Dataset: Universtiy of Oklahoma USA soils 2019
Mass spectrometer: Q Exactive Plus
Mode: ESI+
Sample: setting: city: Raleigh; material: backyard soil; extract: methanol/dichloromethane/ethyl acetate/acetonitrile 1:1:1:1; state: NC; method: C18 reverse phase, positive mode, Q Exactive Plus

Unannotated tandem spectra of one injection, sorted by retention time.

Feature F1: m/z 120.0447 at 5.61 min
* 102.0916 [1.00]
* 120.0451 [0.06]

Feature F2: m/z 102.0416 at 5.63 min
* 56.9655 [1.00]
* 70.0131 [0.09]
* 79.0184 [0.51]
* 88.0236 [0.21]

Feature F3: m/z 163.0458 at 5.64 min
* 80.9457 [0.06]
* 84.9602 [0.06]
* 105.0337 [0.07]
* 116.9664 [0.07]
* 122.0193 [0.08]
* 138.0342 [0.07]
* 139.9819 [0.16]
* 140.0296 [1.00]
* 163.0457 [0.60]

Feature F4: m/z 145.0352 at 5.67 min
* 60.9872 [0.04]
* 78.9975 [0.07]
* 97.0079 [0.13]
* 121.9662 [0.09]
* 122.0193 [1.00]
* 145.0351 [0.19]

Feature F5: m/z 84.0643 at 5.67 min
* 56.0502 [1.00]
* 70.9910 [0.18]

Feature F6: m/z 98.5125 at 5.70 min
* 56.9655 [1.00]

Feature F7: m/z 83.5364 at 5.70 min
* 55.9374 [0.64]
* 56.0501 [1.00]
* 71.9118 [0.54]

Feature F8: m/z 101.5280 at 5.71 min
* 56.9655 [1.00]
* 70.0131 [0.15]
* 79.0183 [0.51]
* 88.0235 [0.18]

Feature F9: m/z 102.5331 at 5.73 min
* 56.9655 [1.00]
* 70.0131 [0.09]
* 79.0183 [0.41]
* 88.0235 [0.20]

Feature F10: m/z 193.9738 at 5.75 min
* 58.0658 [0.28]
* 107.0494 [0.18]
* 135.0440 [1.00]

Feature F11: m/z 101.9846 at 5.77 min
* 56.9655 [1.00]
* 70.0131 [0.13]
* 79.0183 [0.51]
* 88.0235 [0.24]

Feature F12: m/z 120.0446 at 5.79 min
* 57.0439 [0.06]
* 58.0658 [0.06]
* 65.0391 [0.06]
* 102.0917 [1.00]
* 120.0458 [0.08]
